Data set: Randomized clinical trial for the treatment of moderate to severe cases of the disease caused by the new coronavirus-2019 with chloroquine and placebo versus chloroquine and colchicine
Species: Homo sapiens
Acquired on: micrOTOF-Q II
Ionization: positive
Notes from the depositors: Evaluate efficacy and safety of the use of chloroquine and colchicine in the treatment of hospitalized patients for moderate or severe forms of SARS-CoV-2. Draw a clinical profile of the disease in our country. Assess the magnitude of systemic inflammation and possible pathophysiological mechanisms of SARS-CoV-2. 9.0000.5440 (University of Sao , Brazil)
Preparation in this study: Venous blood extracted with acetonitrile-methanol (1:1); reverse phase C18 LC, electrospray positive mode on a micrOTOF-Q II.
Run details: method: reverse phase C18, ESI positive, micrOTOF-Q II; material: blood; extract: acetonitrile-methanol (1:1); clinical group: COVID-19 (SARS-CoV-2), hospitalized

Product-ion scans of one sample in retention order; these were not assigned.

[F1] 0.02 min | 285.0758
"mass/charge","RA"
"285.075","100"
"125.014","10"
"259.070","6"
"116.044","4"
"105.068","4"
"144.063","3"
"168.049","3"
"115.016","3"
"119.094","3"
"270.904","3"
"146.087","3"
"257.085","3"
"127.022","3"
"139.005","3"
"117.061","2"
"255.087","2"
"204.873","2"

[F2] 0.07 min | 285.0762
"mass/charge","RA"
"285.077","100"
"119.073","13"
"257.071","8"
"193.084","8"
"107.086","6"
"117.049","6"
"128.948","5"
"207.088","5"
"91.055","5"
"151.014","4"
"104.041","4"
"105.037","4"
"241.069","4"
"129.027","4"
"255.087","4"
"271.037","4"
"256.075","3"
"128.037","2"
"150.146","2"
"119.937","1"
"271.805","1"
"154.972","1"

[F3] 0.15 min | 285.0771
"mass/charge","RA"
"285.078","100"
"118.063","7"
"98.995","6"
"91.056","4"
"144.066","3"
"113.013","3"
"257.082","2"
"90.040","2"
"88.061","2"
"100.948","1"
"128.087","1"
"242.891","1"

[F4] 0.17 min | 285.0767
"mass/charge","RA"
"285.075","100"
"119.077","7"
"257.102","6"
"116.046","4"
"151.006","4"
"114.020","4"
"156.080","4"
"91.045","4"
"144.061","3"
"104.049","3"
"92.892","3"
"138.002","3"
"98.991","2"
"115.003","2"
"271.032","2"
"117.045","2"
"194.094","2"
"143.049","1"

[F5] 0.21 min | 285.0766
"mass/charge","RA"
"285.080","100"
"117.052","5"
"194.094","5"
"257.085","4"
"127.908","4"
"91.049","4"
"118.050","4"
"122.997","4"
"133.060","4"
"156.037","3"
"126.005","3"
"179.076","3"
"127.006","3"
"92.013","2"
"208.097","2"
"157.041","2"
"250.760","1"
"199.115","1"
"98.010","1"

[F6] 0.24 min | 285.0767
"mass/charge","RA"
"285.076","100"
"125.014","10"
"117.060","8"
"127.005","5"
"154.039","4"
"193.075","4"
"242.045","4"
"143.048","4"
"255.067","3"
"91.051","3"
"116.045","2"
"256.752","2"
"257.067","2"
"204.065","2"
"152.017","1"
"128.059","1"

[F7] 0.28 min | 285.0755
"mass/charge","RA"
"285.078","100"
"116.055","8"
"118.064","7"
"257.091","6"
"154.038","5"
"126.017","5"
"147.070","5"
"113.010","4"
"125.018","4"
"111.111","3"
"238.742","3"
"140.033","3"

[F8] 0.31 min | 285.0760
"mass/charge","RA"
"285.080","100"
"126.025","10"
"143.029","7"
"114.004","6"
"107.083","5"
"127.011","5"
"117.052","4"
"150.001","4"
"257.091","4"
"172.102","3"
"125.055","2"
"166.935","2"
"257.960","2"

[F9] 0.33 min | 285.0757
"mass/charge","RA"
"285.079","100"
"125.006","9"
"116.044","5"
"257.089","5"
"104.056","4"
"149.822","4"
"143.060","3"
"120.073","3"
"139.010","3"
"129.065","3"
"152.031","3"
"270.270","3"
"155.852","2"
"155.980","2"
"258.956","1"
"117.000","1"
"150.008","1"

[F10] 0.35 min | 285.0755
"mass/charge","RA"
"285.075","100"
"104.040","8"
"269.036","4"
"257.075","4"
"258.066","4"
"118.068","4"
"116.050","3"
"91.046","3"
"140.024","3"
"117.992","2"
"209.117","2"
"255.105","2"
"223.189","1"
"255.777","1"

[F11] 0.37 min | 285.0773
"mass/charge","RA"
"285.075","100"
"91.048","6"
"257.124","5"
"105.027","4"
"143.029","4"
"89.033","4"
"140.005","3"
"92.049","3"
"98.992","3"
"150.983","3"
"117.054","3"
"113.011","3"
"126.015","2"
"163.008","2"
"241.051","2"
"249.315","1"
"219.771","1"
"113.848","1"

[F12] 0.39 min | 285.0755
"mass/charge","RA"
"285.076","100"
"256.075","7"
"91.047","7"
"257.080","7"
"259.075","7"
"143.058","6"
"131.967","4"
"98.995","4"
"106.052","4"
"125.002","4"
"118.060","4"
"131.055","3"
"117.052","2"
"127.070","1"
"255.264","1"
"225.275","1"
"125.841","1"

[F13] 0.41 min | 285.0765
"mass/charge","RA"
"285.078","100"
"118.054","6"
"125.005","6"
"265.903","5"
"119.072","5"
"154.053","4"
"155.056","4"
"256.113","4"
"258.069","4"
"269.055","3"
"139.013","2"
"257.096","2"
"89.049","2"
"91.050","1"

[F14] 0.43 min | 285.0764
"mass/charge","RA"
"285.078","100"
"118.060","8"
"117.052","7"
"138.010","4"
"89.028","4"
"165.006","4"
"119.072","4"
"96.953","3"
"237.000","3"
"91.043","3"
"162.194","3"
"143.056","3"
"262.809","3"
"221.135","3"
"95.049","2"
"92.048","1"
"283.003","1"
"123.161","1"
"126.040","1"
"127.017","1"
"258.037","1"
"268.705","1"

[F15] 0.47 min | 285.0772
"mass/charge","RA"
"285.076","100"
"155.022","4"
"206.077","4"
"259.076","4"
"105.030","4"
"104.041","4"
"117.060","4"
"89.024","3"
"91.061","3"
"119.069","3"
"283.059","3"
"139.010","3"
"113.955","3"
"136.952","3"
"255.060","2"
"271.042","1"
"240.106","1"

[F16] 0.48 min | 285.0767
"mass/charge","RA"
"285.081","100"
"117.053","9"
"154.046","7"
"144.062","6"
"98.996","5"
"243.043","4"
"101.000","4"
"115.011","4"
"204.212","4"
"257.092","4"
"105.035","4"
"269.058","3"
"270.904","3"
"193.100","3"
"114.029","2"
"175.211","2"
"91.044","2"
"121.989","1"

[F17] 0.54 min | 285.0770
"mass/charge","RA"
"285.079","100"
"105.025","8"
"104.043","7"
"257.077","6"
"138.008","5"
"98.992","4"
"125.008","4"
"89.041","4"
"193.084","4"
"118.055","4"
"91.049","3"
"134.052","3"
"208.231","3"
"101.003","3"
"258.118","3"
"192.065","2"
"259.090","2"
"257.710","2"
"115.003","2"
"243.048","2"
"133.025","2"
"91.915","1"

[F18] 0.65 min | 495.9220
"mass/charge","RA"
"288.925","100"
"486.876","40"
"292.911","37"
"303.038","35"
"160.921","30"
"153.826","29"
"262.904","28"
"304.932","26"
"356.060","26"
"358.994","26"
"385.969","26"
"290.932","25"
"350.115","25"
"422.858","24"
"480.891","24"
"282.895","23"
"334.911","23"
"350.888","22"
"376.867","21"
"387.011","21"
"466.015","21"
"158.960","21"
"344.930","21"
"252.911","20"
"488.869","20"
"294.929","20"
"384.895","20"
"368.932","19"
"483.848","19"
"294.077","17"
"392.895","17"
"359.939","16"
"389.919","16"
"287.902","16"
"405.020","16"
"289.919","14"

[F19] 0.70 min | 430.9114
"mass/charge","RA"
"90.967","100"
"158.971","95"
"365.100","82"
"288.917","74"
"363.984","59"
"272.909","51"
"294.932","48"
"352.906","45"
"104.998","39"
"293.959","35"
"125.012","34"
"313.931","34"
"282.905","32"
"307.016","30"
"308.870","25"
"304.902","24"
"104.934","21"
"228.951","21"
"317.918","15"
"350.875","13"
"165.880","11"
"342.696","8"

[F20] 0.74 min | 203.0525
"mass/charge","RA"
"134.031","100"
"100.286","21"
"142.015","13"
"136.039","11"

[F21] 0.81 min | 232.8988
"mass/charge","RA"
"96.914","100"
"112.837","18"

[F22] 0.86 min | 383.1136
"mass/charge","RA"
"203.052","100"
"381.101","64"
"271.978","58"
"292.921","45"
"326.046","41"
"374.719","36"
"98.910","30"
"96.935","29"
"305.922","27"
"344.173","22"
"97.124","18"
"328.323","13"
"364.915","10"
"116.011","8"

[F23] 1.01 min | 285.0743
"mass/charge","RA"
"285.075","100"
"257.083","11"
"116.049","10"
"91.050","6"
"115.006","5"
"112.892","5"
"114.033","4"
"103.033","4"
"125.011","4"
"107.078","3"
"100.875","3"
"117.025","3"
"90.986","2"
"109.058","1"
"149.071","1"

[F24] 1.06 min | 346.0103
"mass/charge","RA"
"302.017","100"
"112.103","85"
"95.058","51"
"107.041","38"
"136.061","38"
"99.955","34"
"217.946","31"
"258.036","24"
"260.041","21"
"114.895","18"
"329.923","18"
"97.065","12"
"111.084","10"
"301.719","10"
"235.922","7"
"258.876","6"
"112.992","5"
"302.942","5"

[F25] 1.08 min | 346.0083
"mass/charge","RA"
"112.094","100"
"346.010","66"
"111.089","54"
"302.022","54"
"97.079","44"
"114.986","44"
"101.947","39"
"327.306","38"
"136.053","37"
"133.990","35"
"299.056","31"
"129.955","30"
"258.039","28"
"301.026","28"
"123.936","26"
"114.074","12"
"300.913","12"
"301.107","12"
"303.280","10"
"305.729","8"
"342.196","5"

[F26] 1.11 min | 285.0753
"mass/charge","RA"
"285.075","100"
"119.069","14"
"125.015","8"
"135.967","6"
"257.090","5"
"100.088","5"
"109.059","4"
"193.121","4"
"255.047","4"
"256.118","4"
"254.936","2"
"259.134","2"
"157.998","2"
"232.276","2"

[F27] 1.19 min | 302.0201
"mass/charge","RA"
"285.142","100"
"110.076","98"
"300.109","98"
"136.037","75"
"257.991","33"
"96.918","27"

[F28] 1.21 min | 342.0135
"mass/charge","RA"
"298.029","100"
"301.119","88"
"110.077","86"
"285.961","85"
"300.049","68"
"319.156","68"
"137.914","67"
"99.092","64"
"113.104","56"
"92.975","52"
"116.984","50"
"150.082","50"
"326.078","49"
"129.078","45"
"283.044","41"
"82.042","26"
"281.021","23"
"302.692","21"
"340.241","15"
"322.839","9"

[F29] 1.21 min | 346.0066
"mass/charge","RA"
"302.024","100"
"110.069","52"
"258.034","36"
"98.069","35"
"93.043","26"
"112.096","25"
"111.091","22"
"303.035","18"
"114.974","16"
"113.105","13"
"113.962","13"
"285.011","13"
"117.058","12"
"115.971","12"
"82.960","11"
"306.021","11"
"342.123","11"
"97.080","10"
"342.861","10"
"243.008","10"
"274.100","9"
"106.065","7"
"95.040","6"
"305.076","6"

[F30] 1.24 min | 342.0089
"mass/charge","RA"
"342.011","100"
"99.090","32"
"300.021","26"
"97.078","18"
"110.062","18"
"326.102","17"
"111.086","13"
"113.100","13"
"254.032","13"
"319.163","13"
"286.027","13"
"310.142","13"
"340.008","11"
"238.061","10"
"300.995","10"
"298.017","9"
"140.000","7"
"215.049","4"
"302.004","4"
"301.694","4"
"315.976","3"
"320.911","2"
"340.380","2"

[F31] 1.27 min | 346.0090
"mass/charge","RA"
"302.016","100"
"110.069","70"
"97.072","32"
"111.080","26"
"112.102","23"
"258.029","16"
"316.173","13"
"93.035","12"
"299.243","11"
"336.205","11"
"102.056","11"
"265.954","11"
"284.146","10"
"136.053","10"
"121.077","9"
"150.998","9"
"154.018","8"
"344.016","8"
"338.854","7"
"115.962","6"
"214.031","6"
"109.065","6"
"275.177","6"
"303.056","6"
"285.162","5"
"256.924","5"
"110.150","5"
"299.025","5"
"283.002","5"
"308.283","5"
"263.057","4"

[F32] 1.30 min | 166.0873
"mass/charge","RA"
"103.052","100"
"120.078","93"
"121.078","19"
"102.048","8"
"91.048","7"
"104.055","6"
"118.063","6"
"107.049","5"

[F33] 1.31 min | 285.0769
"mass/charge","RA"
"285.077","100"
"118.062","6"
"259.074","5"
"111.111","4"
"154.042","4"
"107.077","4"
"116.048","4"
"280.988","4"
"217.968","4"
"257.085","3"
"126.036","3"
"268.264","3"
"167.015","3"
"269.034","3"
"267.145","2"
"91.051","2"
"258.049","2"
"103.053","1"
"133.177","1"
"65.013","1"

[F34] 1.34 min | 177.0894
"mass/charge","RA"
"102.053","100"
"92.897","14"
"103.048","13"
"130.050","8"
"101.973","3"

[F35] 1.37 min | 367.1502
"mass/charge","RA"
"264.983","100"
"280.005","85"
"279.035","62"
"350.113","56"
"348.017","54"
"287.087","50"
"281.995","42"
"282.052","42"
"100.076","40"
"331.047","30"
"258.112","27"
"270.159","25"
"276.118","24"
"296.737","24"
"325.082","20"
"333.080","18"
"254.074","14"
"323.993","14"
"264.846","11"
"275.283","11"
"332.086","11"
"228.033","10"
"277.018","9"
"325.868","8"

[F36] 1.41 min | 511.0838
"mass/charge","RA"
"346.006","100"
"302.020","51"
"120.074","44"
"112.099","22"
"303.023","15"
"346.987","15"
"279.071","13"
"365.254","12"
"412.035","12"
"166.028","10"
"323.991","10"
"343.004","10"
"415.979","9"
"280.053","9"
"289.071","9"
"99.090","9"
"110.073","9"
"103.072","9"
"121.068","9"
"98.076","8"
"288.119","8"
"344.023","8"
"371.895","8"
"389.967","8"
"390.195","8"
"405.958","8"
"318.112","8"
"334.993","7"
"323.008","7"
"455.904","7"
"139.940","7"
"437.036","7"
"141.062","6"
"412.984","5"
"432.950","5"
"358.685","5"

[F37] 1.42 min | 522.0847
"mass/charge","RA"
"102.050","100"
"300.011","20"
"477.145","20"
"347.013","19"
"103.052","18"
"134.870","18"
"458.988","18"
"104.058","17"
"349.011","16"
"431.932","15"
"113.102","15"
"385.991","15"
"310.009","14"
"404.996","14"
"478.989","12"
"302.010","11"
"346.031","11"
"484.899","11"
"472.983","11"
"429.925","10"
"462.982","10"
"428.915","9"
"298.769","9"
"301.855","8"
"350.028","6"
"274.872","6"
"418.021","5"
"342.036","4"
"112.075","3"
"459.288","3"

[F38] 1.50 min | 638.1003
"mass/charge","RA"
"293.096","100"
"294.097","16"
"132.063","10"
"114.053","3"

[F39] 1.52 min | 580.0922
"mass/charge","RA"
"293.092","100"
"102.050","60"
"132.062","21"
"294.096","13"
"114.048","8"
"160.058","7"
"236.096","6"
"295.109","6"
"346.022","6"
"101.048","6"
"466.374","6"
"100.030","5"
"103.077","4"
"308.862","4"
"235.096","4"
"468.910","4"
"347.006","4"
"342.013","4"
"412.068","3"
"84.007","3"
"293.800","3"

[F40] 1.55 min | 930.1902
"mass/charge","RA"
"293.106","100"
"295.096","51"
"641.092","50"
"294.103","40"
"638.085","32"
"639.091","26"
"640.138","25"
"495.166","24"
"305.016","23"
"475.528","20"
"756.169","15"
"347.040","13"
"639.247","12"
"698.978","11"
"699.111","11"
"294.852","10"
"311.057","10"
"254.762","8"
"634.790","8"
"311.147","7"
"641.492","7"
"292.963","6"
"656.819","6"
"697.677","6"
"809.609","6"
"350.999","5"
"634.577","5"
"639.652","5"
"294.729","4"
"293.855","3"
"397.310","3"
